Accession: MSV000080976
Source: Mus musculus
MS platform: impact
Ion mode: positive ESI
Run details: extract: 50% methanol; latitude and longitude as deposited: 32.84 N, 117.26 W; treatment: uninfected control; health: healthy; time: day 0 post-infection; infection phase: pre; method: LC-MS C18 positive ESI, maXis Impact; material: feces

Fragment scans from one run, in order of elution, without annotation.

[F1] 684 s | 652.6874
{117.0960, 5}; {133.0896, 4}; {157.1263, 4}; {393.2096, 4}; {438.2879, 6}; {447.2939, 5}; {467.3102, 8}; {496.3365, 5}; {496.8281, 4}; {525.3440, 5}; {547.3693, 4}; {554.3735, 4}; {555.3605, 4}; {652.6880, 100}

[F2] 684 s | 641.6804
{117.0939, 3}; {133.0895, 3}; {417.2654, 3}; {431.2815, 3}; {447.2858, 3}; {461.2924, 3}; {467.3159, 3}; {482.3081, 4}; {483.3091, 3}; {489.3184, 5}; {490.3100, 3}; {548.3504, 3}; {555.3639, 3}; {641.6793, 100}

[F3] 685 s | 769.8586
{117.0944, 5}; {175.1363, 3}; {388.2448, 3}; {409.2690, 4}; {446.2862, 5}; {447.2930, 5}; {475.3064, 5}; {496.3289, 4}; {504.3287, 4}; {505.3346, 4}; {533.3484, 3}; {679.4608, 3}; {737.4998, 4}; {769.8597, 100}

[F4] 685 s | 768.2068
{117.0953, 100}; {157.1255, 71}; {175.1361, 91}; {389.2496, 66}; {409.2661, 66}; {438.2915, 73}; {446.2875, 73}; {447.2911, 87}; {475.3091, 91}; {504.3249, 88}; {533.3487, 68}; {621.4178, 67}; {737.5027, 68}; {753.4982, 66}

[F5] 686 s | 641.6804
{117.0942, 4}; {388.2468, 3}; {409.2705, 4}; {417.2656, 5}; {424.2719, 4}; {438.2845, 4}; {489.3275, 4}; {496.3298, 4}; {519.3349, 3}; {525.3513, 4}; {540.3511, 4}; {562.3653, 4}; {639.3928, 3}; {641.6799, 100}

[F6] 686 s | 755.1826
{117.0944, 7}; {175.1353, 5}; {409.2671, 5}; {424.2738, 6}; {438.2903, 6}; {453.2946, 5}; {482.3166, 6}; {505.3355, 5}; {511.3369, 5}; {540.3567, 5}; {706.1487, 8}; {706.4850, 9}; {706.8187, 6}; {755.1840, 100}

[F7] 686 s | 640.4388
{175.1352, 87}; {373.2391, 100}; {380.2478, 68}; {388.2479, 78}; {389.2373, 78}; {395.2501, 95}; {402.2613, 66}; {431.2788, 88}; {438.2873, 80}; {460.3047, 94}; {467.8102, 77}; {496.3256, 78}; {534.3267, 70}; {637.6769, 70}

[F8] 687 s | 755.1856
{117.0944, 4}; {409.2683, 5}; {438.2896, 5}; {447.2945, 4}; {453.2950, 5}; {467.3090, 5}; {482.3154, 4}; {496.3309, 4}; {511.3385, 4}; {706.1531, 6}; {706.4865, 7}; {706.8214, 5}; {737.5021, 4}; {755.1842, 100}

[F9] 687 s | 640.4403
{133.0898, 62}; {389.2566, 67}; {407.2253, 50}; {409.2661, 57}; {418.2563, 63}; {431.2785, 54}; {453.2934, 59}; {461.2896, 63}; {467.3114, 87}; {489.8225, 51}; {496.3291, 78}; {525.3489, 100}; {547.3645, 69}; {637.9305, 51}

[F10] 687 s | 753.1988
{117.0946, 81}; {175.1361, 61}; {419.2600, 53}; {438.2874, 54}; {453.2903, 49}; {467.3090, 54}; {482.3144, 55}; {505.3352, 52}; {511.3358, 56}; {679.4654, 53}; {706.1515, 85}; {706.4841, 100}; {706.8227, 70}; {737.5006, 49}

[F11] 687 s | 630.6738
{117.0952, 3}; {158.9664, 3}; {226.9542, 9}; {352.2182, 3}; {395.2520, 3}; {417.2608, 3}; {431.2828, 3}; {453.2951, 3}; {460.3000, 3}; {461.2952, 3}; {497.3166, 4}; {569.3701, 3}; {628.4100, 4}; {630.6732, 100}

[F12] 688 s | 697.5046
{117.0946, 83}; {175.1354, 58}; {380.2484, 50}; {389.2519, 59}; {409.2682, 67}; {438.2904, 75}; {447.2907, 100}; {467.3084, 79}; {496.3297, 66}; {505.3340, 70}; {525.3486, 44}; {563.3769, 70}; {621.4172, 47}; {679.4602, 66}
